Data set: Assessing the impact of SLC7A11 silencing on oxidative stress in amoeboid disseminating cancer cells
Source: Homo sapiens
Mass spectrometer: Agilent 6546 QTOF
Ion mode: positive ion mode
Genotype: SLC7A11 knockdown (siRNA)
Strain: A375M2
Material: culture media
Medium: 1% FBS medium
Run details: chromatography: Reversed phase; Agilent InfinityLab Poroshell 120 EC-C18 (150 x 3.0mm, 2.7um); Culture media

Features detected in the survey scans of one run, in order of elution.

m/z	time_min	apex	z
342.057	6.81	8.5e3	-
1325.295	6.81	8.3e3	2
247.054	6.81	8.1e3	-
1256.289	6.81	7.2e3	2
131.992	6.81	6.3e3	-
292.051	6.81	6.0e3	-
1249.807	6.81	5.8e3	2
130.097	6.83	4.2e4	-
283.138	6.83	3.1e4	-
1259.297	6.83	2.2e4	-
134.048	6.83	2.0e4	-
142.031	6.83	1.7e4	-
197.127	6.83	1.6e4	-
248.061	6.83	1.6e4	-
472.110	6.83	1.4e4	1
1248.306	6.83	1.3e4	2
256.175	6.83	1.2e4	-
1275.265	6.83	1.2e4	1
258.143	6.83	1.1e4	-
260.079	6.83	9.9e3	-
1413.280	6.83	9.5e3	1
140.015	6.83	8.4e3	-
145.052	6.83	8.2e3	-
175.117	6.83	8.0e3	-
360.078	6.83	8.0e3	-
214.023	6.83	7.3e3	-
301.572	6.83	7.1e3	-
202.179	6.83	6.8e3	-
148.063	6.83	6.2e3	-
212.007	6.83	6.1e3	-
213.122	6.83	5.7e3	-
795.125	6.84	2.8e4	-
329.059	6.84	1.3e4	-
382.106	6.84	1.0e4	-
158.091	6.84	1.0e4	-
528.067	6.84	5.9e3	-
1435.259	6.84	5.9e3	-
169.096	6.86	3.9e4	1
833.071	6.86	3.7e4	1
239.101	6.86	2.8e4	1
